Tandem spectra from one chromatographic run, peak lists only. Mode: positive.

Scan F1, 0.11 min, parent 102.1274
60.0422	100.0
60.0788	19.1

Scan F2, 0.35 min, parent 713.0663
285.0297	20.4
336.0333	29.0
338.0308	100.0
340.0276	83.4
393.0269	17.6
444.0301	29.7
446.0273	50.0
448.0240	20.9
499.0273	30.6
501.0238	18.2

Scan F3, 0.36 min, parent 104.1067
58.0633	91.9
59.0728	6.5
60.0787	100.0

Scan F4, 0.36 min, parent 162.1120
85.0288	10.3
102.0902	6.7
120.9653	31.3
156.0416	100.0
162.1105	57.9

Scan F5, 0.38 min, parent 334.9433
96.9217	10.3
112.8952	71.5
136.9399	100.0
138.9377	87.0
219.0241	7.8
234.9175	25.5
236.9153	82.1
252.8572	60.1
260.9271	24.2
276.9020	8.8

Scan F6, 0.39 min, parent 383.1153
120.9653	9.0
136.9401	100.0
202.9691	37.3
218.9431	63.8
284.9724	56.3
300.9467	83.7

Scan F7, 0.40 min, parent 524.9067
112.8960	5.8
114.8928	7.3
136.9396	69.6
218.9424	100.0
234.9165	24.7
278.8970	16.3
300.9458	94.4
316.9210	64.0
398.9216	45.5
442.9091	6.3

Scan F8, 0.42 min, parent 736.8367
218.9415	47.7
234.9164	32.2
300.9470	42.9
316.9193	100.0
398.9220	35.4
480.9257	55.2
496.8993	50.3
578.9004	87.5
676.8730	58.8
736.8361	36.2

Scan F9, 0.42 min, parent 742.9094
136.9399	20.7
218.9414	29.7
300.9469	55.6
316.9200	43.7
464.9526	35.3
480.9238	43.5
562.9285	57.9
578.9007	59.4
644.9320	24.7
742.9078	100.0

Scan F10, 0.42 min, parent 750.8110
218.9417	38.7
292.8732	39.4
300.9458	87.5
316.9206	69.1
398.9230	38.7
464.9491	38.6
480.9271	63.0
562.9297	72.2
578.9035	64.1
742.9106	100.0

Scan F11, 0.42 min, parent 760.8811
292.8761	50.0
300.9449	36.9
316.9207	53.5
480.9252	54.9
562.9277	57.2
578.9016	45.4
580.8990	47.9
742.9174	53.1
750.8155	47.7
760.8825	100.0

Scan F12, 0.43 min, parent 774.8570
218.9418	29.2
300.9448	29.4
316.9189	100.0
398.9232	32.3
480.9235	34.8
496.8989	67.1
578.9036	50.4
594.8759	69.3
676.8796	30.6
774.8573	97.3

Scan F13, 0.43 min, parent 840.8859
300.9440	46.3
316.9192	79.4
480.9250	65.2
496.8994	45.0
562.9296	55.1
578.9037	56.6
594.8742	46.4
676.8763	37.2
774.8541	70.9
840.8845	100.0

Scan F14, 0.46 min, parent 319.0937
94.9296	9.1
136.9392	25.6
138.9355	23.6
218.9429	26.2
220.9388	6.0
236.9164	5.3
295.0127	13.2
300.9445	10.5
301.1629	6.3
319.0935	100.0

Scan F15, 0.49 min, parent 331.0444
199.0766	6.7
243.0611	12.8
243.0777	5.5
244.1354	8.3
277.0852	100.0
277.1092	4.8
277.1360	6.9
287.0558	17.6
305.0660	17.2
331.0432	42.3

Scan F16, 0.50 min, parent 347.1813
243.0627	26.3
261.0667	13.1
277.0818	64.1
287.0546	26.6
305.0677	18.9
331.0460	44.8
331.1608	25.5
331.2098	37.6
331.2313	11.0
347.1855	100.0

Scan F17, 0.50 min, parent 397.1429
284.2442	12.9
326.2563	18.5
331.0421	16.7
344.2677	100.0
347.1780	32.1
347.2150	18.1
362.2774	25.0
387.1787	97.0
387.2168	29.2
397.1426	94.9

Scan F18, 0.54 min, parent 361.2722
198.0206	7.0
212.0359	9.9
258.0492	6.6
260.0237	7.6
276.0604	6.9
278.9559	17.1
302.0306	34.0
343.2599	10.8
346.0198	100.0
361.2687	6.7

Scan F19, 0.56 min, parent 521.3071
437.1942	100.0
439.2044	4.1
453.1665	11.3
511.1276	22.1
521.3101	54.0

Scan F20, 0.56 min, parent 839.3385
425.1373	23.6
453.1693	100.0
839.3441	12.6

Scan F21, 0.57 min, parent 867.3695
453.1678	100.0
454.0599	4.7
454.2461	5.3
454.3838	4.1
454.7239	4.9
867.3730	25.7

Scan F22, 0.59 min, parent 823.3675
409.1623	19.0
437.1924	100.0
453.1681	8.7
502.3157	83.0
823.3658	22.7

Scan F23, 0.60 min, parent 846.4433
119.0857	11.1
281.1385	7.5
415.2105	100.0
432.2373	43.2
846.4413	26.0

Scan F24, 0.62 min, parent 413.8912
175.1460	4.2
215.1779	4.4
221.1542	4.7
247.1672	7.2
321.2554	6.1
339.2697	14.4
357.2780	100.0
375.2900	11.4
410.1624	5.6
410.3241	21.1

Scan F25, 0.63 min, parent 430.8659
119.0853	44.6
133.0644	12.9
135.0809	7.3
415.2113	100.0

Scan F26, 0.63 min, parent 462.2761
119.0851	35.5
120.0880	27.4
133.0645	8.4
135.0785	8.3
282.1463	6.8
415.2116	100.0
416.2142	18.9
417.2161	44.8
431.2571	7.6
462.2748	83.2

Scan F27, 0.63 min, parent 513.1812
119.0861	6.9
135.0779	6.4
161.0089	6.9
415.2122	58.3
416.2192	12.6
417.2164	47.9
453.1660	16.2
462.2766	99.1
471.1609	11.4
513.1785	100.0

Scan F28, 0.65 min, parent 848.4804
119.0858	16.0
120.0892	6.2
281.1392	5.4
415.2122	64.9
416.2164	100.0
417.2193	61.7
432.2390	35.7
433.2426	52.9
434.2452	34.2
453.1680	9.0

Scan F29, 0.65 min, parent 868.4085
453.1671	100.0
454.1715	87.3

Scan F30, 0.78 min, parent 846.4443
119.0857	7.9
281.1383	5.1
415.2114	100.0
432.2385	27.8
846.4419	12.1

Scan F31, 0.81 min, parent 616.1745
415.2153	0.9
473.1521	0.8
473.2646	17.7
498.1502	2.0
557.1625	14.0
614.2212	0.7
616.1782	100.0

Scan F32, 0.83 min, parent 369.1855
83.0505	10.1
175.0158	7.6
227.0451	5.6
257.0555	13.8
313.1198	100.0
369.1823	49.0

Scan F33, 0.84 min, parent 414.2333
119.0848	84.1
133.0649	7.0
135.0799	19.2
175.0143	4.3
257.0557	14.9
263.1277	21.4
313.1199	100.0
369.1831	97.6
386.2080	10.6
397.2010	71.7

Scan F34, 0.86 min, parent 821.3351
407.1384	6.6
407.1822	15.4
437.1938	22.7
453.1675	100.0

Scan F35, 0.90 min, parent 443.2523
59.0625	83.7
119.0851	100.0
120.0886	41.3
135.0789	14.5
147.1165	18.6
263.1302	12.1
264.1304	17.1
360.9596	10.8
398.2041	91.6
426.3138	6.0

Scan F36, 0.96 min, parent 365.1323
230.2486	34.2
236.9951	5.7
321.1821	5.3
321.2416	100.0
365.1353	86.9

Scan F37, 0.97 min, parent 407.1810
133.0649	68.1
171.1153	4.1
227.0493	6.3
235.1328	7.6
251.1287	78.5
343.1310	15.3
351.0861	7.1
385.2029	22.1
399.1933	11.2
407.1811	100.0

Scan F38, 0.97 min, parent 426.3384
251.1269	28.4
343.1307	12.6
385.2003	15.1
399.1962	6.4
402.2359	6.5
407.1306	31.7
407.1830	100.0
407.2110	10.9
407.2474	11.2
409.3209	22.7

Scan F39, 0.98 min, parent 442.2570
119.0857	69.2
135.0798	12.1
263.1300	32.8
397.2035	28.7
407.1263	8.5
407.1834	34.2
409.3173	9.1
426.1693	12.5
435.1557	86.4
442.2563	100.0

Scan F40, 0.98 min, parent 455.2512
59.0629	100.0
59.0904	9.0
119.0863	19.1
135.0823	9.0
455.2498	58.1

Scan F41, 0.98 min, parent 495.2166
184.0728	12.8
185.0771	3.9
435.1545	6.6
455.1656	71.4
455.2501	21.4
495.2135	100.0

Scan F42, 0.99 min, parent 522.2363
184.0726	39.1
337.0231	7.9
393.0869	23.6
415.2081	4.1
449.1483	63.7
495.2118	8.3
500.3143	7.2
505.2231	6.7
518.3235	100.0
522.2401	9.8

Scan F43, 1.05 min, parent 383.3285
119.0853	3.1
133.0634	8.7
147.1157	2.6
159.1188	2.7
187.1122	2.9
337.1293	3.9
337.2126	37.1
337.2425	2.6
355.2100	4.0
383.3300	100.0

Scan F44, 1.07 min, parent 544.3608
88.1129	23.6
184.0734	67.2
263.1295	9.4
371.2335	22.9
502.3174	50.9
511.3840	41.6
528.1987	9.8
528.3707	12.0
528.4126	100.0
544.3569	67.1

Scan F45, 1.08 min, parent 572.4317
133.0845	7.4
177.1122	5.6
184.0733	5.9
415.2509	11.9
511.3851	5.4
544.1537	4.3
544.3355	31.4
544.3702	5.9
555.4130	9.9
572.4385	100.0

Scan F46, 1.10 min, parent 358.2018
235.2414	8.3
245.2263	18.0
253.2540	6.2
263.2372	14.6
274.9756	6.8
281.2449	15.6
292.9863	8.3
299.2571	100.0
341.0933	13.5
358.1992	10.5

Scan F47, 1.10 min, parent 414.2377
119.0850	30.7
133.0651	14.5
135.0798	13.9
207.0991	10.9
247.1292	7.6
263.1277	64.6
299.2570	7.6
372.3094	56.5
397.2010	100.0
414.2408	31.8

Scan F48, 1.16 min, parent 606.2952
385.2710	4.3
407.2561	5.9
531.2465	43.1
547.2206	20.8
582.2930	13.0
590.3196	74.4
606.2939	100.0

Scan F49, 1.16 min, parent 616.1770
531.2473	7.4
547.2192	10.7
557.1610	10.7
582.2930	2.8
590.3189	12.6
606.2940	38.4
616.1754	100.0

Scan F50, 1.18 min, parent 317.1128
121.0982	4.7
121.1056	5.9
264.2455	6.9
277.0116	7.1
282.2480	10.4
292.9838	9.0
300.2612	22.0
301.1390	100.0
317.1131	39.4

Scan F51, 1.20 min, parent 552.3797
146.9817	5.5
184.0721	4.5
337.2717	10.7
457.2296	4.3
483.2453	38.8
494.3240	17.0
516.3082	4.7
532.2757	7.3
542.3199	100.0

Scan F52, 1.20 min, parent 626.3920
146.9819	4.1
184.0734	14.6
361.2741	4.4
383.2546	8.7
507.2462	55.4
566.3204	100.0
568.3381	78.2
626.3900	8.4

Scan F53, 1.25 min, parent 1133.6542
507.2490	2.9
531.2480	1.8
566.3212	12.1
590.3213	8.3
1109.6488	31.5
1133.6526	100.0

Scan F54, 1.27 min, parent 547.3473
104.1073	1.8
184.0725	24.0
185.0758	7.2
186.0772	7.5
476.3117	4.3
494.3224	43.0
529.3369	6.0
547.3477	100.0

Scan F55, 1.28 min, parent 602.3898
184.0730	44.1
526.3281	5.5
544.3384	100.0
550.3280	9.9
568.3378	48.3
602.3909	9.2

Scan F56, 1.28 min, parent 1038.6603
184.0732	12.8
520.3392	5.5
526.3282	5.1
544.3373	95.8
545.3397	5.2
568.3380	7.5
602.3340	4.2
602.3918	5.2
1038.6562	100.0

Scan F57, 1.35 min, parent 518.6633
104.1068	10.0
124.9990	7.0
184.0727	100.0
444.3283	4.3
459.2450	13.5
473.1979	26.9
500.3120	24.3
502.3279	15.0
516.6964	4.2

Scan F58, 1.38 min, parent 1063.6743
184.0727	1.4
502.3287	0.8
520.3392	11.9
526.3281	0.7
544.3392	12.5
566.3196	0.5
623.4384	0.7
647.4384	0.8
1060.2524	1.3
1063.6674	100.0

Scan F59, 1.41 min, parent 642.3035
343.1924	4.4
499.2224	19.7
526.2589	4.8
558.2955	100.0
582.2846	14.2
642.3042	59.0

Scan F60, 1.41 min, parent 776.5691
133.0857	3.4
177.1116	2.3
343.1946	1.5
526.2615	2.1
558.2932	8.4
582.2853	6.8
591.3568	13.1
642.3066	21.4
759.5543	1.6
776.5720	100.0

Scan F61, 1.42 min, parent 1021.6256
520.3391	100.0
544.3380	20.0
591.3570	4.3
776.5708	31.4
1021.6229	46.9

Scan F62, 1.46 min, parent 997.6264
184.0731	42.6
496.3388	95.5
520.3391	93.8
997.6204	100.0

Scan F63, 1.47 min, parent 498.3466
124.9995	2.1
184.0725	47.0
185.0757	20.8
186.0770	16.1
337.2721	9.0
460.2807	3.9
478.2911	20.2
480.3337	4.1
498.3447	100.0

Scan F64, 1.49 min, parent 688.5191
89.0596	1.0
133.0847	4.9
177.1107	2.8
184.0725	9.6
503.3042	17.7
552.3433	1.7
570.3521	21.7
671.4905	1.8
688.5185	100.0

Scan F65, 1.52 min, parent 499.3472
124.9992	1.9
184.0728	26.0
185.0759	16.9
186.0775	21.0
187.0795	4.1
481.3377	5.4
499.3473	100.0

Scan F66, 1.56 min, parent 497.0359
104.1079	16.9
105.1107	4.1
124.9996	6.2
184.0733	100.0
185.0762	26.4
314.2769	4.1
478.3287	5.8
479.3327	31.3

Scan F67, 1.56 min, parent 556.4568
89.0601	8.7
133.0851	26.9
177.1112	13.7
184.0734	48.5
185.0759	12.7
371.2272	100.0
479.3344	12.2
497.3425	34.8
498.3449	13.4
539.4138	13.0

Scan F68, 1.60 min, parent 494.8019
184.0708	4.7
282.2789	5.8
313.2726	100.0
436.2805	6.1
454.2925	26.2
454.3242	7.5

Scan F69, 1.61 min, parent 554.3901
184.0733	40.3
478.3287	5.4
496.3399	100.0
522.3550	20.5
554.3920	8.3

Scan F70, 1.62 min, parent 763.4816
104.1070	8.8
449.1970	4.5
478.2616	8.6
478.3278	8.0
496.3378	12.4
534.2883	11.2
594.3068	100.0
763.4823	19.3

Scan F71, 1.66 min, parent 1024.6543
184.0731	29.2
496.3394	53.5
497.3429	47.7
552.3425	14.2
570.3541	100.0
1024.6438	49.2

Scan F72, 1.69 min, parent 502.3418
283.1737	60.2
313.2740	4.5
399.2465	4.2
443.2738	37.0
451.3607	17.5
468.3883	100.0
502.3476	89.0

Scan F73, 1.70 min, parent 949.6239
496.3384	100.0
533.3434	29.0
949.6235	31.2

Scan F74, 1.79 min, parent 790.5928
133.0856	3.2
177.1114	2.2
547.3322	4.3
591.3566	11.4
746.5604	26.7
773.5666	1.4
790.5886	100.0

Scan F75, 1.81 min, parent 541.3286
104.1078	10.2
184.0731	5.4
407.3332	5.3
424.3610	7.4
426.3577	100.0
475.2100	4.8
504.3430	18.1

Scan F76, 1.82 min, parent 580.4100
184.0729	10.4
504.3441	4.5
522.3554	100.0
560.3109	9.0
580.4066	10.0

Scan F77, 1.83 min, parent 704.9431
503.3065	18.7
505.3103	4.1
702.5363	100.0

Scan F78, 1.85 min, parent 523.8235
86.0979	4.5
104.1080	17.0
105.1112	4.6
125.0003	7.6
184.0741	100.0
185.0766	22.3
505.3495	26.7
506.3528	8.1
510.3568	22.2

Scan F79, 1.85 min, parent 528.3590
104.1071	4.3
124.9992	4.1
184.0737	48.8
185.0761	14.4
469.2911	22.0
505.3513	13.8
506.3522	8.0
523.3600	100.0
524.3626	44.9
528.3647	67.9

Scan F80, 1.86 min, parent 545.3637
104.1075	9.8
146.9813	7.2
339.2910	9.1
340.2942	5.1
485.2646	84.3
486.2684	100.0

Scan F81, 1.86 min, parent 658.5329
89.0606	9.0
133.0858	27.7
177.1124	14.6
184.0732	10.1
415.2539	5.4
459.2809	100.0
486.2667	8.9
545.3421	12.7
572.3716	70.5
641.4832	12.2

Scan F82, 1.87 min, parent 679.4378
459.2802	27.7
658.5107	100.0
679.4407	55.2

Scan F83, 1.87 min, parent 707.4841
459.2810	5.3
658.5093	29.8
679.4404	48.6
707.4935	100.0

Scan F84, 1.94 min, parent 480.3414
184.0728	4.9
308.2952	6.1
339.2895	70.8
419.2563	4.2
462.2981	22.0
480.3414	100.0

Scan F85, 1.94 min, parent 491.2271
165.0310	9.5
183.0411	15.4
229.0024	38.4
339.2895	12.7
379.1070	7.4
435.1691	100.0
480.3112	19.6
480.3434	19.2
491.2321	9.2

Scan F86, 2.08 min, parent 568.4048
184.0730	14.4
487.3593	48.4
492.3470	6.0
510.3559	100.0
568.4089	8.7

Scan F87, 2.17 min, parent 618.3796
88.1130	24.9
184.0725	2.2
455.1362	9.3
493.3495	1.5
511.1975	25.6
511.3588	19.0
531.2738	2.2
559.1665	1.2
618.3782	100.0

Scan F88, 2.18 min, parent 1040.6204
509.3785	4.5
510.3545	100.0
553.2563	31.2
618.1840	5.5
618.3773	53.5
1040.6259	19.7

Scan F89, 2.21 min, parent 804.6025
547.3350	19.6
553.2557	22.0
760.5784	100.0
804.6018	37.8

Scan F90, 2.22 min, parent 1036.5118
531.2725	100.0
546.3536	12.6
547.3505	26.1
548.3010	45.9
548.3580	12.4
553.2584	20.3
591.3604	8.7
760.5778	87.0
804.6017	70.2
1036.5093	33.1

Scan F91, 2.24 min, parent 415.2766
313.2029	11.4
331.2150	14.5
399.3084	100.0
415.2799	12.8

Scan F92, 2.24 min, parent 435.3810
59.0635	6.3
313.2054	33.3
327.2300	4.7
331.2164	46.6
355.2188	5.1
373.2242	5.7
373.2599	7.5
399.3078	100.0
415.2798	31.2
435.3813	6.4

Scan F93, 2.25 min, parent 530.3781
184.0728	11.9
274.2745	4.7
341.3057	10.8
347.3136	3.5
399.3065	2.4
471.3046	25.3
504.3417	3.7
522.3550	53.3
523.3575	2.5
530.3777	100.0

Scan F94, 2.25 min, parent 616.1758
503.2533	13.9
530.3784	7.0
557.1665	9.6
562.3254	46.8
569.2298	79.0
616.1760	100.0

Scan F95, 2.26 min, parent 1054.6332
184.0724	8.2
503.3047	7.4
524.3715	100.0
672.5240	14.0
716.5519	48.1
1054.6384	17.2

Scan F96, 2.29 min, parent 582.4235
184.0735	38.2
489.2860	5.0
524.3716	100.0
531.2748	22.5
548.3580	14.9
582.4241	10.8

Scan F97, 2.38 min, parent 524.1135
86.0979	5.2
104.1079	20.2
125.0001	9.3
184.0733	69.5
184.9608	5.5
258.1103	8.2
341.3058	17.0
447.2869	6.9
506.3591	100.0

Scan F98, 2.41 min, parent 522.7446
104.1074	9.4
124.9998	6.5
184.0729	100.0
339.2876	4.1
504.3426	21.0
506.3610	8.3

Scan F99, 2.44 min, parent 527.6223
104.1075	8.2
124.9999	10.0
184.0736	100.0
185.0767	34.7
186.0774	16.4
342.3093	8.5
507.3624	21.9
509.3703	14.7
525.3734	30.5

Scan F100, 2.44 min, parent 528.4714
124.9994	9.3
184.0721	100.0
185.0753	67.8
186.0783	70.1
187.0785	17.6
344.3158	14.1
507.3633	23.9
509.3691	72.4
510.3673	20.1
525.3774	29.2

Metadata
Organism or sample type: Mus musculus
Preparation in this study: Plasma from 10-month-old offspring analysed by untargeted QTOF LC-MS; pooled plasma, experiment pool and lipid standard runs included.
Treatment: maternal Western high-fat diet, no BPA
Material: plasma
Time: 10 months
Dataset: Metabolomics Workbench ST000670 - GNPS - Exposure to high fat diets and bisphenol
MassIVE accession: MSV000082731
